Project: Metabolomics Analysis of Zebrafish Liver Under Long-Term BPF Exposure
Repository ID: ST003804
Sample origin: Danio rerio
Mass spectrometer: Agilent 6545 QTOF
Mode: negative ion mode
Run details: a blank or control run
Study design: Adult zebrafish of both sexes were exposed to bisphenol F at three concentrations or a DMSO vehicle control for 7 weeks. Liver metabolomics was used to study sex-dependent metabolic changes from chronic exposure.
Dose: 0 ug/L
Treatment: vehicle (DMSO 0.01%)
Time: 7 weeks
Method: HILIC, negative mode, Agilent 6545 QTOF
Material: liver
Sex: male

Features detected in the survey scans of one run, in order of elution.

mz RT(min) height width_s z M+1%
191.0 2.70 2.5e2 13 - -
273.1 2.73 3.4e2 6 - -
101.1 2.75 4.0e2 18 - -
284.3 2.82 3.9e2 95 - -
312.1 2.82 3.5e2 11 - -
101.0 2.87 3.8e2 15 - -
188.1 2.87 2.8e2 5 - -
85.0 2.90 3.2e2 6 - -
171.1 2.92 3.1e2 14 - -
149.0 2.97 3.6e2 12 - -
418.0 2.97 3.3e2 8 - -
99.0 3.00 2.9e2 19 - -
71.0 3.00 2.8e2 13 - -
125.9 3.02 2.9e2 12 - -
174.0 3.05 3.3e2 30 - -
343.1 3.05 2.5e2 6 - -
85.0 3.08 4.1e2 24 - -
411.1 3.12 3.3e2 9 - -
136.0 3.13 4.2e2 68 - -
238.1 3.15 3.2e2 14 - -
279.0 3.18 3.0e2 6 - -
396.9 3.21 2.9e2 15 - -
171.1 3.21 2.4e2 8 - -
256.2 3.25 3.3e2 10 - -
335.9 3.25 3.2e2 36 - -
239.1 3.25 3.0e2 7 - -
211.0 3.26 3.2e2 10 - -
339.2 3.26 2.8e2 8 - -
256.2 3.28 3.6e2 8 - -
485.1 3.31 3.1e2 23 - -
103.0 3.35 4.3e2 26 - -
271.0 3.35 2.9e2 8 - -
272.9 3.38 4.1e2 83 - -
400.1 3.40 4.1e2 12 - -
414.9 3.40 3.3e2 31 - -
411.1 3.40 3.1e2 10 - -
256.2 3.41 4.0e2 10 - -
173.0 3.41 3.5e2 15 - -
101.1 3.43 3.7e2 7 - -
396.9 3.45 2.9e2 9 - -
105.9 3.48 3.0e2 42 - -
101.0 3.55 3.6e2 9 - -
136.0 3.56 3.1e2 9 - -
256.2 3.60 3.5e2 14 - -
215.1 3.60 3.4e2 23 - -
351.1 3.63 3.8e2 21 - -
474.8 3.63 2.9e2 11 - -
216.1 3.65 3.4e2 14 - -
101.1 3.66 3.6e2 9 - -
125.9 3.66 3.1e2 29 - -
343.1 3.70 3.2e2 41 - -
136.0 3.73 3.5e2 11 - -
373.0 3.81 4.0e2 17 - -
347.0 3.83 4.3e2 9 - -
414.9 3.85 3.2e2 21 - -
365.0 3.86 4.1e2 11 - -
101.0 3.86 3.6e2 32 - -
71.0 3.86 3.4e2 29 - -
356.1 3.88 3.5e2 10 - -
429.2 3.88 2.6e2 9 - -
256.2 3.89 2.9e2 6 - -
189.0 3.91 3.0e2 12 - -
174.0 3.93 2.9e2 13 - -
254.0 3.99 4.2e2 28 - -
188.1 4.11 2.9e2 9 - -
87.0 4.16 2.8e2 6 - -
173.0 4.18 3.3e2 20 - -
144.1 4.19 4.0e2 8 - -
105.9 4.23 3.6e2 7 - -
174.0 4.28 2.8e2 6 - -
140.1 4.31 3.0e2 6 - -
325.2 4.34 2.8e2 8 - -
311.2 4.36 3.5e2 22 - -
258.9 4.36 2.9e2 16 - -
256.1 4.39 4.3e2 31 - -
501.7 4.43 3.2e2 4 - -
189.0 4.43 2.5e2 9 - -
272.9 4.48 3.1e2 13 - -
174.0 4.49 3.0e2 4 - -
328.0 4.51 2.9e2 4 - -
308.1 4.52 3.1e2 4 - -
141.0 4.56 4.2e2 27 - -
300.0 4.56 3.7e2 21 - -
136.0 4.56 3.1e2 16 - -
101.0 4.57 3.3e2 27 - -
115.0 4.57 3.3e2 9 - -
97.0 4.62 4.2e2 14 - -
89.0 4.62 3.3e2 6 - -
311.0 4.64 3.0e2 7 - -
87.0 4.66 3.9e2 17 - -
89.0 4.66 3.8e2 53 - -
272.9 4.66 3.4e2 5 - -
87.0 4.66 2.9e2 14 - -
157.1 4.66 2.8e2 7 - -
101.1 4.69 3.1e2 5 - -
258.9 4.71 3.4e2 8 - -
157.1 4.76 3.7e2 9 - -
137.0 4.81 3.5e2 7 - -
311.2 4.84 3.6e2 8 - -
310.9 4.86 4.0e2 6 - -
209.0 4.87 4.1e2 14 - -
89.0 4.87 3.4e2 15 - -
393.0 4.87 2.9e2 4 - -
105.9 4.87 2.7e2 5 - -
293.2 4.89 3.6e2 18 - -
165.0 4.89 3.4e2 5 - -
345.0 4.91 3.6e2 4 - -
187.1 4.91 3.3e2 12 - -
157.1 4.97 3.3e2 12 - -
87.0 4.99 3.5e2 16 - -
226.0 5.02 3.7e2 9 - -
165.0 5.02 3.2e2 9 - -
330.9 5.07 4.0e2 6 - -
157.1 5.07 3.8e2 69 - -
228.0 5.09 3.0e2 11 - -
113.0 5.11 3.7e2 48 - -
111.0 5.11 2.9e2 21 - -
258.9 5.14 4.0e2 41 - -
239.0 5.20 4.2e2 4 - -
143.1 5.20 3.9e2 8 - -
152.0 5.20 3.5e2 5 - -
272.9 5.22 3.7e2 29 - -
292.9 5.24 3.8e2 21 - -
325.2 5.24 2.8e2 9 - -
87.0 5.25 3.3e2 16 - -
311.1 5.27 3.1e2 6 - -
256.2 5.29 2.8e2 5 - -
140.1 5.30 4.1e2 54 - -
187.1 5.30 3.1e2 8 - -
105.9 5.32 3.0e2 18 - -
143.1 5.34 3.4e2 7 - -
391.2 5.37 3.4e2 6 - -
229.1 5.39 3.7e2 30 - -
355.0 5.40 3.9e2 6 - -
117.0 5.44 2.8e2 15 - -
101.0 5.45 3.8e2 62 - -
175.1 5.47 4.0e2 6 - -
111.0 5.49 3.2e2 11 - -
317.0 5.50 4.0e2 6 - -
157.1 5.52 3.5e2 67 - -
327.1 5.52 3.5e2 6 - -
293.2 5.55 4.2e2 28 - -
185.0 5.59 3.6e2 6 - -
335.0 5.59 3.6e2 4 - -
85.0 5.59 3.4e2 11 - -
360.0 5.62 3.8e2 6 - -
105.9 5.62 3.2e2 39 - -
123.9 5.62 2.9e2 12 - -
87.0 5.64 4.1e2 62 - -
368.1 5.65 3.5e2 7 - -
360.1 5.65 2.8e2 6 - -
402.0 5.67 3.5e2 8 - -
486.1 5.67 2.9e2 6 - -
127.0 5.69 3.1e2 7 - -
407.1 5.70 4.2e2 6 - -
185.0 5.74 4.0e2 9 - -
95.0 5.77 3.5e2 20 - -
189.0 5.78 3.6e2 15 - -
455.1 5.83 4.0e2 6 - -
121.0 5.83 3.9e2 48 - -
117.0 5.83 3.4e2 8 - -
239.0 5.85 3.1e2 10 - -
541.1 5.87 3.9e2 7 - -
229.0 5.87 3.8e2 11 - -
417.2 5.87 2.8e2 8 - -
237.1 5.88 4.0e2 21 - -
169.1 5.88 3.5e2 11 - -
293.2 5.88 3.5e2 15 - -
201.0 5.90 4.2e2 25 - -
242.1 5.90 4.1e2 17 - -
353.1 5.90 3.6e2 10 - -
282.0 5.90 3.5e2 10 - -
173.0 5.90 3.2e2 14 - -
143.1 5.92 4.0e2 53 - -
439.0 5.92 3.4e2 9 - -
363.0 5.93 2.7e2 6 - -
245.1 5.97 3.0e2 5 - -
473.2 5.98 3.4e2 9 - -
123.9 6.02 2.7e2 12 - -
111.0 6.05 4.3e2 16 - -
253.0 6.10 3.5e2 5 - -
320.1 6.25 2.7e2 5 - -
237.1 6.37 3.4e2 6 - -
560.9 6.40 2.9e2 20 - -
121.0 6.40 2.7e2 6 - -
165.0 6.41 4.0e2 20 - -
103.0 6.43 3.2e2 9 - -
288.1 6.46 4.1e2 7 - -
320.0 6.46 3.9e2 8 - -
128.0 6.46 3.8e2 7 - -
365.1 6.46 3.4e2 5 - -
306.1 6.48 3.8e2 11 - -
105.9 6.53 3.4e2 26 - -
157.1 6.55 3.2e2 23 - -
143.1 6.58 4.1e2 59 - -
114.0 6.58 3.3e2 4 - -
337.1 6.60 3.4e2 4 - -
293.2 6.60 3.4e2 25 - -
157.1 6.60 3.1e2 20 - -
298.0 6.60 2.8e2 6 - -
328.0 6.63 4.3e2 9 - -
89.0 6.63 3.5e2 19 - -
101.0 6.65 3.2e2 17 - -
237.1 6.65 3.2e2 16 - -
171.0 6.71 4.1e2 25 - -
173.0 6.71 3.6e2 14 - -
132.0 6.73 3.6e2 6 - -
85.0 6.73 2.3e2 8 - -
123.0 6.75 3.0e2 7 - -
766.1 6.83 3.7e2 5 - -
152.5 6.85 3.9e2 5 - -
261.0 6.90 2.5e2 5 - -
173.0 6.95 3.9e2 16 - -
121.0 6.95 3.0e2 25 - -
250.1 7.03 4.0e2 5 - -
145.0 7.03 2.5e2 9 - -
160.1 7.08 4.2e2 6 - -
293.2 7.14 4.0e2 18 - -
232.9 7.16 4.0e2 18 - -
162.0 7.16 3.6e2 5 - -
422.9 7.19 3.6e2 5 - -
173.0 7.21 3.2e2 9 - -
177.0 7.23 3.9e2 20 - -
317.0 7.23 3.6e2 4 - -
157.1 7.23 3.1e2 28 - -
270.0 7.28 2.6e2 6 - -
105.9 7.34 3.4e2 36 - -
443.1 7.36 3.6e2 16 - -
240.0 7.36 3.5e2 4 - -
425.1 7.41 3.7e2 5 - -
190.0 7.41 2.8e2 5 - -
383.1 7.43 2.9e2 6 - -
191.0 7.49 4.2e2 40 - -
115.1 7.53 3.8e2 47 - -
330.9 7.54 2.7e2 4 - -
71.0 7.61 3.7e2 14 - -
272.9 7.63 3.5e2 6 - -
81.0 7.63 3.4e2 12 - -
176.9 7.66 3.4e2 9 - -
314.9 7.66 3.3e2 15 - -
560.9 7.74 2.5e2 9 - -
171.0 7.77 2.6e2 4 - -
237.0 7.79 4.1e2 14 - -
330.9 7.79 3.0e2 5 - -
191.0 7.79 2.8e2 13 - -
387.0 7.82 4.1e2 6 - -
221.1 7.87 3.8e2 7 - -
171.0 7.96 3.3e2 6 - -
157.1 7.99 3.6e2 11 - -
339.9 7.99 2.5e2 10 - -
171.0 8.04 2.6e2 8 - -
293.2 8.06 3.0e2 14 - -
139.0 8.07 3.9e2 15 - -
85.0 8.16 3.7e2 51 - -
115.1 8.22 3.8e2 199 - -
123.0 8.29 3.7e2 15 - -
256.2 8.32 3.1e2 9 - -
85.0 8.34 3.7e2 8 - -
298.9 8.44 3.8e2 5 - -
336.8 8.47 3.7e2 5 - -
85.0 8.60 4.2e2 9 - -
256.2 8.82 2.8e2 6 - -
157.1 8.84 2.7e2 15 - -
143.1 8.94 3.1e2 28 - -
85.0 9.17 3.2e2 53 - -
143.1 9.25 3.0e2 14 - -
166.1 9.25 2.7e2 8 - -
302.1 9.27 3.4e2 5 - -
293.2 9.37 3.3e2 32 - -
339.9 9.58 3.3e2 11 - -
145.0 9.65 2.6e2 12 - -
143.1 9.75 3.5e2 17 - -
339.9 9.76 2.7e2 5 - -
157.1 9.85 3.5e2 8 - -
85.0 9.86 4.1e2 27 - -
238.9 9.91 3.4e2 6 - -
85.0 10.05 2.6e2 7 - -
560.9 10.43 3.0e2 25 - -
293.2 10.51 3.7e2 69 - -
143.1 10.63 2.8e2 25 - -
293.2 10.73 3.0e2 13 - -
560.9 10.78 3.4e2 7 - -
85.0 11.04 2.9e2 14 - -
339.9 11.11 2.8e2 9 - -
560.9 11.11 2.7e2 13 - -
293.2 11.17 3.7e2 50 - -
560.9 11.39 2.6e2 12 - -
143.1 11.41 3.6e2 13 - -
115.1 11.55 2.6e2 10 - -
293.1 11.75 3.5e2 8 - -
143.1 11.95 2.7e2 9 - -
560.9 11.95 2.6e2 6 - -
250.0 12.15 2.9e2 21 - -
143.1 12.15 2.6e2 7 - -
115.1 12.22 4.0e2 34 - -
293.2 12.27 4.2e2 122 - -
157.0 12.30 3.4e2 13 - -
250.0 12.60 2.4e2 8 - -
115.1 12.91 3.3e2 42 - -
85.0 12.98 2.8e2 12 - -
97.0 13.05 4.2e2 13 - -
97.0 13.31 4.2e2 46 - -
115.1 13.33 3.9e2 18 - -
133.0 13.93 2.7e2 16 - -
337.9 15.14 2.7e2 13 - -
97.0 15.93 4.1e2 117 - -
325.1 16.00 2.7e2 9 - -
183.0 16.10 3.4e2 28 - -
246.0 16.30 3.2e2 51 - -
95.0 16.33 2.4e2 12 - -
281.0 16.35 3.2e2 27 - -
103.0 16.37 3.6e2 49 - -
85.0 16.37 2.6e2 9 - -
325.0 16.43 2.9e2 28 - -
196.0 16.63 3.2e2 21 - -
491.0 16.85 3.5e2 27 - -
196.0 16.85 2.5e2 9 - -
183.0 16.97 2.8e2 9 - -
196.0 17.10 3.2e2 9 - -
85.0 17.15 3.3e2 37 - -
265.0 17.27 2.8e2 18 - -
281.0 17.38 3.6e2 31 - -
196.0 17.40 3.3e2 11 - -
491.0 17.43 2.9e2 70 - -
196.0 17.57 3.1e2 20 - -
246.0 17.58 3.1e2 11 - -
103.0 17.68 3.1e2 26 - -
265.0 17.68 2.8e2 14 - -
281.0 18.03 3.2e2 13 - -
246.0 18.05 2.9e2 36 - -
103.0 18.23 3.0e2 17 - -
196.0 18.27 3.2e2 41 - -
265.0 18.48 2.6e2 7 - -
103.0 18.55 3.7e2 17 - -
491.0 18.57 3.1e2 56 - -
183.0 18.57 2.7e2 7 - -
281.0 18.62 3.1e2 11 - -
281.0 18.77 3.3e2 5 - -
196.0 18.77 3.1e2 15 - -
265.0 18.80 2.4e2 18 - -
325.0 18.82 2.9e2 10 - -
85.0 18.88 3.4e2 25 - -
281.0 18.92 3.3e2 6 - -
246.0 18.92 2.3e2 13 - -
196.0 19.13 3.3e2 33 - -
85.0 19.40 3.2e2 26 - -
103.0 19.60 3.7e2 22 - -
281.0 19.64 2.9e2 43 - -
325.0 19.64 2.4e2 7 - -
95.0 19.65 3.4e2 24 - -
495.0 19.74 2.6e2 6 - -
196.0 19.89 3.5e2 11 - -
103.0 19.90 3.1e2 17 - -
85.0 20.15 3.7e2 46 - -
281.0 20.19 3.0e2 32 - -
95.0 20.24 2.9e2 10 - -
196.0 20.29 3.2e2 16 - -
325.0 20.34 3.2e2 9 - -
129.0 20.45 3.1e2 8 - -
103.0 20.57 4.0e2 26 - -
196.0 20.70 3.0e2 27 - -
325.0 20.75 3.1e2 36 - -
103.0 20.80 2.8e2 20 - -
491.0 20.97 2.9e2 21 - -
281.0 21.32 3.3e2 54 - -
246.0 21.39 2.9e2 22 - -
95.0 21.40 3.2e2 18 - -
325.0 21.49 2.6e2 14 - -
103.0 21.50 3.0e2 29 - -
491.0 21.72 2.7e2 18 - -
85.0 21.82 3.2e2 35 - -
103.0 21.92 3.9e2 10 - -
95.0 22.02 2.8e2 13 - -
265.0 22.04 3.4e2 11 - -
281.0 22.04 3.3e2 24 - -
325.0 22.15 2.7e2 7 - -
85.0 22.17 3.0e2 16 - -
491.0 22.19 3.3e2 36 - -
196.0 22.37 3.4e2 30 - -
183.0 22.40 2.4e2 10 - -
103.0 22.49 3.4e2 34 - -
95.0 22.79 3.0e2 23 - -
85.0 22.81 3.3e2 36 - -
491.0 23.01 2.7e2 12 - -
196.0 23.09 3.0e2 27 - -
129.0 23.16 2.5e2 7 - -
95.0 23.22 2.6e2 14 - -
265.0 23.29 3.1e2 7 - -
103.0 23.54 3.2e2 20 - -
281.0 23.54 2.7e2 17 - -
95.0 23.64 4.0e2 11 - -
196.0 23.69 2.9e2 7 - -
